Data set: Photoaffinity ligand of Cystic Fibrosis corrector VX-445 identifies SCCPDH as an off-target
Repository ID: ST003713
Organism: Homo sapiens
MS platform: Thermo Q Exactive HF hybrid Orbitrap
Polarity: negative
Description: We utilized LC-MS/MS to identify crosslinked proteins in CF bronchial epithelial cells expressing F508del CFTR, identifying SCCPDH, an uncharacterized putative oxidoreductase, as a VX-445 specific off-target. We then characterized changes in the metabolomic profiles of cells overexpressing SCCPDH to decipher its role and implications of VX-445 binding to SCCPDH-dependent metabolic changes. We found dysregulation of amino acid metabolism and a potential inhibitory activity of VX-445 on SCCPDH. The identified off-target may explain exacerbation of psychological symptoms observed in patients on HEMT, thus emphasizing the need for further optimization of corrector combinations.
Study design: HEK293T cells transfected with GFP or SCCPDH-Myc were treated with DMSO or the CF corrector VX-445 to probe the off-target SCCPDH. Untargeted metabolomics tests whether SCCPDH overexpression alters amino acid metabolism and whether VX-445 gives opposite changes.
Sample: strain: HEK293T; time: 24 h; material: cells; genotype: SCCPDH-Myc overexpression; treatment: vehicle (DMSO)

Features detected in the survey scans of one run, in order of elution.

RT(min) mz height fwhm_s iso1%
8.00 88.040 2.2e4 6 -
8.03 116.928 7.7e4 17 -
8.03 359.169 2.3e4 5 -
8.06 136.862 3.5e4 16 -
8.10 383.114 5.6e4 5 15
8.11 131.082 9.8e4 5 5
8.11 174.088 8.3e4 5 -
8.11 190.928 5.7e4 23 -
8.11 146.965 5.7e4 9 -
8.12 84.009 2.1e4 18 -
8.13 132.867 1.2e5 17 -
8.13 203.067 2.7e4 6 -
8.18 238.994 5.2e4 4 -
8.18 365.002 2.7e4 2 -
8.18 282.036 2.3e4 3 -
8.19 270.932 2.5e4 8 -
8.19 343.020 1.1e5 3 -
8.20 78.959 1.3e5 6 -
8.20 106.041 6.1e4 1 -
8.20 386.062 4.2e4 2 -
8.20 500.072 4.7e4 3 -
8.21 521.132 1.2e5 4 17
8.21 480.086 3.0e4 7 -
8.22 807.158 2.4e4 3 -
8.22 306.065 7.3e4 2 -
8.24 179.055 1.5e5 1 -
8.24 686.143 3.8e4 7 -
8.24 334.997 3.1e4 9 -
8.25 138.984 1.5e5 4 -
8.25 920.247 4.1e4 4 -
8.25 217.012 2.4e4 9 -
8.26 306.085 9.5e4 6 -
8.26 349.013 3.4e4 13 -
8.26 305.976 2.4e4 3 -
8.26 306.174 3.1e4 8 -
8.26 399.010 2.9e4 6 -
8.26 942.228 2.9e4 5 -
8.27 106.041 1.4e5 1 -
8.27 309.084 2.4e4 7 -
8.27 187.941 6.0e4 4 -
8.27 90.010 5.8e4 186 -
8.27 285.000 4.3e4 13 -
8.27 188.981 3.4e4 13 -
8.27 111.008 2.4e4 5 -
8.27 921.248 2.3e4 4 -
8.28 406.002 6.9e4 4 -
8.28 252.994 4.6e4 12 -
8.28 615.168 3.0e4 6 -
8.28 228.996 2.9e4 12 -
8.28 431.016 2.4e4 11 -
8.28 131.045 2.2e4 9 -
8.28 231.931 1.9e5 19 8
8.28 367.003 3.9e4 12 -
8.28 254.078 3.5e4 4 -
8.28 390.029 3.2e4 5 -
8.28 449.007 2.7e4 14 -
8.28 354.993 2.1e4 6 -
8.29 272.089 2.1e5 6 11
8.29 76.521 1.2e5 7 -
8.29 474.059 6.0e4 4 -
8.29 447.004 5.1e4 4 -
8.29 321.065 4.2e4 6 -
8.29 667.080 3.0e4 5 -
8.29 390.870 2.5e4 6 -
8.29 307.074 1.6e5 7 -
8.29 635.143 1.5e5 6 26
8.29 76.521 6.4e4 7 -
8.29 476.074 5.3e4 4 -
8.29 211.006 3.3e4 8 -
8.29 666.073 2.6e4 3 -
8.29 304.759 2.1e4 7 -
8.29 417.000 2.1e4 14 -
8.30 202.997 7.4e4 11 -
8.30 700.157 6.3e4 3 -
8.30 288.066 5.5e4 7 -
8.30 94.995 4.6e4 4 -
8.30 168.980 4.4e4 6 -
8.30 267.010 4.4e4 12 -
8.30 481.013 2.3e4 3 -
8.30 445.031 2.1e4 11 -
8.30 235.003 5.2e4 12 -
8.30 220.987 4.9e4 13 -
8.30 141.018 3.1e4 5 -
8.30 344.032 2.5e4 4 -
8.30 657.126 2.3e4 3 -
8.31 201.001 3.1e4 10 -
8.31 361.996 2.5e4 4 -
8.31 371.015 2.3e4 6 -
8.31 396.046 3.4e4 4 -
8.31 278.981 3.1e4 5 -
8.31 128.996 2.4e4 11 -
8.31 495.028 2.1e4 5 -
8.31 138.984 2.2e5 3 -
8.31 116.928 2.1e5 3 -
8.31 166.974 1.0e5 5 -
8.31 87.009 9.3e4 6 -
8.31 404.053 9.0e4 6 18
8.31 153.000 7.1e4 8 -
8.31 689.062 2.9e4 3 -
8.32 351.070 1.0e5 4 14
8.32 374.114 7.9e4 4 23
8.32 167.996 6.9e4 4 -
8.32 317.007 3.9e4 11 -
8.32 154.992 2.1e4 9 -
8.32 441.020 2.1e4 6 -
8.32 249.055 9.3e4 4 -
8.32 367.105 7.4e4 5 -
8.32 359.996 5.9e4 6 21
8.32 302.991 2.9e4 5 -
8.32 331.022 2.6e4 12 -
8.32 366.109 2.3e4 4 -
8.32 75.009 2.1e4 15 -
8.33 302.052 1.1e5 6 15
8.33 168.990 9.0e4 4 -
8.33 572.258 8.0e4 4 28
8.33 115.003 6.2e4 17 -
8.33 291.049 4.1e4 3 -
8.33 120.993 3.1e4 7 -
8.33 99.009 2.9e4 6 -
8.33 129.038 2.5e4 7 -
8.33 652.212 2.3e4 3 -
8.33 116.928 2.3e5 3 -
8.33 227.065 1.7e5 5 -
8.33 277.033 9.6e4 4 -
8.33 175.072 8.5e4 4 -
8.33 185.056 6.3e4 4 -
8.33 125.023 5.6e4 4 -
8.33 518.070 3.7e4 4 -
8.33 101.024 3.5e4 22 -
8.33 110.984 3.3e4 5 -
8.33 232.931 2.9e4 15 -
8.33 159.077 2.9e4 4 -
8.33 426.036 2.5e4 5 -
8.33 283.005 2.3e4 5 -
8.33 249.019 2.2e4 9 -
8.33 343.006 2.1e4 8 -
8.34 102.056 7.9e4 5 -
8.34 675.123 4.7e4 4 -
8.34 273.979 4.6e4 4 -
8.34 299.016 4.3e4 9 -
8.34 185.006 3.9e4 11 -
8.34 424.032 3.0e4 4 -
8.34 311.000 2.9e4 6 -
8.34 536.096 2.9e4 2 -
8.34 86.516 2.3e4 4 -
8.34 526.119 1.9e5 3 23
8.34 229.083 1.0e5 3 16
8.34 347.053 7.3e4 4 -
8.34 193.035 5.5e4 4 -
8.34 697.105 3.7e4 3 -
8.34 247.093 3.4e4 3 -
8.34 117.928 2.9e4 7 -
8.34 381.019 2.7e4 11 -
8.34 463.022 2.6e4 11 -
8.34 319.984 2.6e4 3 -
8.34 415.047 2.2e4 3 -
8.34 217.029 1.9e5 5 -
8.34 418.183 1.7e5 4 17
8.34 174.955 1.3e5 40 -
8.34 293.081 9.6e4 4 -
8.34 308.099 7.4e4 5 -
8.34 145.061 4.8e4 5 -
8.34 173.008 2.2e4 9 -
8.35 114.055 8.6e4 4 -
8.35 242.052 6.6e4 7 -
8.35 94.995 4.4e4 8 -
8.35 449.105 2.1e4 4 -
8.35 414.043 1.6e5 5 -
8.35 135.029 6.3e4 9 -
8.35 715.102 3.7e4 4 -
8.35 261.003 3.6e4 7 -
8.35 111.008 3.6e4 5 -
8.35 333.018 2.1e4 14 -
8.36 138.984 1.9e5 4 -
8.36 195.050 1.3e5 7 -
8.36 201.135 2.7e4 4 -
8.36 93.009 2.5e4 154 -
8.36 445.981 3.1e4 5 -
8.37 693.120 5.7e4 4 -
8.37 482.031 3.6e4 4 -
8.37 216.036 3.5e4 4 -
8.37 409.067 2.7e4 3 -
8.37 225.055 2.7e4 2 -
8.37 152.996 2.4e4 14 -
8.37 116.928 1.8e5 2 -
8.37 233.078 9.8e4 4 11
8.37 444.033 5.1e4 4 -
8.37 216.099 4.3e4 4 -
8.37 466.014 3.1e4 5 -
8.38 387.114 4.7e4 9 -
8.38 246.109 2.1e4 3 -
8.38 96.970 1.4e5 1 -
8.41 146.045 1.0e5 4 -
8.41 670.093 3.2e4 4 19
8.42 128.035 1.0e5 7 -
8.43 647.066 2.4e4 4 -
8.43 88.040 8.4e4 8 -
8.45 236.023 8.6e4 6 -
8.45 391.016 3.6e4 6 -
8.49 229.067 2.2e4 10 -
8.50 91.030 2.4e4 12 -
8.51 168.042 2.3e5 8 -
8.51 104.025 3.5e4 15 -
8.51 106.040 5.0e4 5 -
8.52 211.005 2.5e4 3 -
8.53 132.867 1.1e5 7 -
8.54 421.005 9.2e4 3 13
8.54 497.972 2.3e4 4 -
8.54 128.034 8.4e4 1 -
8.55 132.867 1.2e5 3 -
8.55 378.012 4.2e4 9 -
8.55 595.949 2.9e4 4 -
8.55 196.894 8.0e4 2 -
8.57 475.989 9.9e4 9 6
8.57 444.033 3.8e4 9 -
8.57 693.927 3.1e4 10 -
8.57 542.797 2.9e4 11 -
8.57 573.967 8.4e4 8 8
8.57 671.944 3.9e4 9 -
8.57 769.922 3.2e4 6 -
8.58 268.983 2.2e4 7 -
8.59 98.974 5.7e4 4 -
8.59 294.927 3.2e4 7 -
8.59 280.036 7.0e4 11 -
8.59 128.034 1.1e5 3 -
8.60 586.855 6.0e4 5 -
8.60 90.010 5.5e4 8 -
8.60 444.820 5.0e4 13 -
8.60 196.950 4.6e4 6 -
8.60 80.963 3.0e4 7 -
8.60 526.824 2.3e4 4 -
8.60 510.859 1.2e5 10 -
8.60 608.837 7.3e4 8 -
8.61 261.073 2.2e5 7 10
8.61 488.877 1.5e5 6 -
8.61 98.974 5.5e4 5 -
8.61 128.034 1.1e5 1 -
8.61 178.884 3.9e4 9 -
8.61 804.792 2.5e4 6 -
8.61 178.940 2.4e4 6 -
8.62 196.894 1.3e5 11 -
8.62 791.904 2.6e4 10 -
8.62 158.925 2.0e5 5 -
8.62 706.815 4.0e4 7 -
8.62 512.823 2.8e4 6 -
8.62 229.011 2.8e4 2 -
8.63 112.985 1.7e5 2 -
8.63 259.022 5.4e4 6 -
8.63 168.042 1.6e5 5 -
8.63 134.865 4.6e4 39 -
8.64 356.999 2.9e4 7 -
8.64 146.045 5.8e4 40 -
8.64 728.797 2.5e4 10 -
8.65 314.905 1.9e5 15 -
8.66 320.062 5.3e4 14 -
8.66 229.012 4.0e4 5 -
8.66 133.013 2.0e5 8 -
8.66 158.925 9.7e4 2 -
8.67 198.917 3.1e4 37 -
8.68 445.017 4.3e4 6 -
8.68 168.042 1.2e5 3 -
8.68 347.040 1.1e5 6 -
8.68 630.819 4.1e4 13 -
8.69 174.955 1.0e5 9 -
8.69 532.841 5.6e4 15 -
8.71 216.928 1.1e5 36 -
8.72 411.021 4.3e4 6 -
8.73 313.044 8.9e4 6 -
8.73 152.002 5.0e4 6 -
8.73 133.013 2.1e5 3 -
8.73 88.040 2.8e4 7 -
8.73 434.864 4.1e4 16 -
8.74 275.089 5.9e4 5 11
8.76 211.001 3.0e4 8 -
8.77 136.862 3.3e4 36 -
8.77 128.034 7.9e4 30 -
8.78 326.989 6.9e4 7 -
8.80 229.012 2.2e5 7 -
8.81 132.867 1.2e5 27 -
8.81 219.062 5.4e4 5 8
8.82 112.985 2.1e5 10 -
8.82 318.076 2.2e4 5 -
8.86 246.073 6.5e4 6 -
8.89 164.956 5.2e4 38 -
8.91 426.013 3.8e4 5 -
8.92 321.130 9.1e4 5 14
8.93 419.107 3.4e4 6 -
8.93 253.050 2.9e4 5 -
8.95 273.038 5.9e4 12 -
8.96 112.985 2.2e5 9 -
8.96 174.040 5.6e4 8 8
8.96 106.040 4.9e4 2 -
8.97 191.067 2.2e4 4 -
8.99 398.026 6.8e4 7 -
9.03 405.092 1.7e5 6 -
9.04 184.985 3.2e4 8 -
9.08 194.946 1.4e5 8 -
9.09 274.021 2.3e4 8 -
9.09 174.955 1.4e5 27 -
9.11 252.039 5.2e4 7 -
9.11 93.046 3.1e4 7 -
9.11 489.017 2.2e4 7 -
9.12 467.035 2.7e4 7 -
9.13 391.040 2.5e4 7 -
9.13 131.082 1.6e5 5 6
9.14 271.081 2.4e4 6 -
9.14 89.024 2.3e5 12 -
9.15 112.985 2.1e5 4 -
9.17 229.046 5.4e4 6 -
9.17 247.057 1.7e5 6 9
9.17 210.028 8.4e4 10 -
9.17 280.104 2.8e4 6 -
9.19 450.173 5.8e4 5 -
9.19 136.862 2.2e4 9 -
9.20 231.027 5.9e4 6 -
9.20 112.985 2.0e5 3 -
9.21 194.946 1.5e5 4 -
9.23 174.955 1.4e5 5 -
9.23 274.105 2.9e4 5 -
9.25 278.993 2.4e4 7 -
9.25 296.984 2.3e4 7 -
9.25 420.022 4.1e4 8 -
9.27 241.012 1.0e5 5 7
9.27 338.988 2.5e4 6 -
9.27 322.044 1.7e5 7 10
9.28 191.019 2.3e5 2 -
9.28 460.028 4.0e4 6 -
9.28 260.026 2.8e4 24 -
9.29 363.054 3.9e4 6 15
9.30 422.088 7.7e4 6 17
9.31 112.985 2.2e5 11 -
9.33 291.007 2.1e4 98 -
9.33 195.050 2.1e5 3 7
9.33 159.965 2.1e4 11 -
9.34 154.061 2.2e5 2 -
9.34 336.887 3.8e4 37 -
9.34 213.085 2.5e4 6 -
9.34 115.003 3.1e4 12 -
9.35 111.008 2.4e4 10 -
9.35 176.935 9.0e4 48 -
9.35 146.101 3.8e4 5 -
9.36 378.981 2.7e4 22 -
9.37 476.958 2.3e4 23 -
9.37 154.061 1.7e5 4 -
9.37 171.006 9.7e4 5 -
9.38 225.099 2.8e4 6 -
9.39 111.008 2.6e4 8 -
9.39 392.013 2.4e4 5 -
9.40 370.031 2.1e4 5 -
9.41 174.955 1.6e5 11 -
9.43 371.015 4.4e4 6 -
9.43 131.082 3.9e4 7 -
9.44 187.941 3.1e4 89 -
9.46 334.126 3.0e4 5 -
9.47 356.999 8.8e4 27 8
9.48 220.988 2.3e4 51 -
9.50 264.978 2.1e4 8 -
9.51 258.038 1.8e5 6 -
9.53 191.019 2.3e5 8 -
9.59 784.152 3.2e4 7 38
9.59 549.168 3.1e4 6 19
9.62 194.946 1.6e5 43 -
9.62 136.862 3.3e4 37 -
9.63 387.010 3.6e4 8 -
9.63 348.001 2.2e4 5 -
9.66 289.033 1.4e5 9 9
9.68 134.864 6.7e4 37 -
9.69 132.867 1.2e5 31 -
9.73 228.028 2.5e4 11 -
9.75 343.091 4.0e4 7 -
9.77 112.985 2.2e5 34 -
9.77 342.088 1.9e5 7 -
9.77 134.046 1.0e5 35 7
9.78 91.030 2.8e4 150 -
9.85 382.550 3.3e4 10 32
9.86 111.008 2.6e4 8 -
9.88 275.125 1.6e5 6 -
9.88 373.102 3.4e4 5 -
9.89 276.128 2.1e4 6 -
9.92 261.109 8.9e4 6 -
9.92 158.978 7.8e4 64 -
9.92 449.153 3.6e4 6 26
9.93 354.061 1.1e5 5 16
9.95 858.058 3.7e4 7 -
9.95 730.091 5.6e4 6 23
9.95 782.062 4.0e4 7 -
9.96 89.024 2.2e5 11 -
9.96 133.013 1.1e5 8 -
9.96 662.604 4.1e4 4 -
9.96 252.994 2.1e4 12 -
9.97 711.092 4.7e4 4 54
9.97 475.090 4.0e4 7 19
9.97 993.659 2.2e4 3 43
9.97 73.569 6.6e4 6 -
9.98 285.000 2.4e4 20 -
9.98 761.084 5.6e4 7 -
9.98 112.985 2.0e5 1 -
10.00 195.050 1.4e5 36 -
10.02 133.013 1.4e5 10 -
10.02 319.043 8.0e4 6 -
